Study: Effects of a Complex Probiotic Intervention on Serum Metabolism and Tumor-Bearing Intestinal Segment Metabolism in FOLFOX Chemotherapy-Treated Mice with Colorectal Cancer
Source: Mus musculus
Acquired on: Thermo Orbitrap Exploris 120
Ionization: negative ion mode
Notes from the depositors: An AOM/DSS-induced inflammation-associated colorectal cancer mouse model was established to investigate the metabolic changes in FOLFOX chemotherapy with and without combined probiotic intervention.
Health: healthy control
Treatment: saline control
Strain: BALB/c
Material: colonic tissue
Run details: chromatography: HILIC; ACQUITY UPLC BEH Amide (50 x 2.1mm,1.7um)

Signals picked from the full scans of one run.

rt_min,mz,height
1.70,569.356,5.3e5
1.70,178.050,4.6e5
1.70,542.337,4.0e5
1.70,453.153,3.4e5
1.70,95.025,2.4e5
1.70,602.300,2.3e5
1.70,454.118,2.1e5
1.70,325.062,1.6e5
1.70,172.957,1.6e5
1.70,183.027,1.6e5
1.70,544.333,1.6e5
1.71,603.376,4.7e5
1.71,800.589,4.0e5
1.71,605.319,2.8e5
1.71,803.587,2.5e5
1.71,578.299,2.5e5
1.71,185.056,2.5e5
1.71,805.599,2.1e5
1.71,555.340,2.0e5
1.71,174.022,2.0e5
1.71,575.306,1.8e5
1.71,843.583,1.7e5
1.71,592.396,1.6e5
1.71,184.061,1.5e5
1.73,80.965,1.9e6
1.73,100.004,1.5e6
1.73,386.075,1.2e6
1.73,110.975,8.7e5
1.73,549.290,3.8e5
1.73,682.354,2.9e5
1.73,553.324,2.6e5
1.73,608.387,2.6e5
1.73,84.620,2.4e5
1.73,154.050,2.3e5
1.73,606.373,2.2e5
1.73,166.062,2.2e5
1.73,379.098,2.0e5
1.73,218.005,2.0e5
1.73,995.681,1.7e5
1.74,566.379,1.9e6
1.74,602.343,9.6e5
1.74,516.344,8.2e5
1.74,626.343,7.3e5
1.74,374.075,6.6e5
1.74,566.344,5.8e5
1.74,106.041,4.5e5
1.74,504.344,3.9e5
1.74,114.019,3.7e5
1.74,75.008,3.6e5
1.74,590.311,3.2e5
1.74,563.248,2.9e5
1.74,747.563,2.9e5
1.74,392.181,2.8e5
1.74,646.367,2.8e5
1.74,123.902,2.7e5
1.74,630.375,2.5e5
1.74,325.113,2.0e5
1.74,572.331,2.0e5
1.74,684.369,1.6e5
1.74,565.324,1.5e5
1.74,239.076,1.5e5
1.75,146.027,1.1e6
1.75,562.349,8.5e5
1.75,577.359,8.3e5
1.75,327.092,7.6e5
1.75,546.316,7.0e5
1.75,289.067,6.8e5
1.75,290.051,6.0e5
1.75,162.022,5.9e5
1.75,528.309,5.4e5
1.75,547.274,4.4e5
1.75,1164.862,3.7e5
1.75,562.289,3.5e5
1.75,869.551,3.5e5
1.75,142.020,3.1e5
1.75,148.007,3.0e5
1.75,756.400,2.8e5
1.75,733.547,2.6e5
1.75,456.101,2.3e5
1.75,753.428,2.2e5
1.75,149.045,2.1e5
1.75,86.024,2.0e5
1.75,536.229,2.0e5
1.75,389.289,1.9e5
1.75,113.024,1.8e5
1.75,161.035,1.7e5
1.75,455.176,1.7e5
1.76,277.064,1.7e6
1.76,967.648,1.6e6
1.76,361.124,1.5e6
1.76,478.328,1.2e6
1.76,969.663,1.2e6
1.76,955.648,9.8e5
1.76,199.087,9.7e5
1.76,580.360,9.1e5
1.76,552.365,6.6e5
1.76,371.242,5.7e5
1.76,620.353,5.0e5
1.76,905.515,4.9e5
1.76,949.600,4.5e5
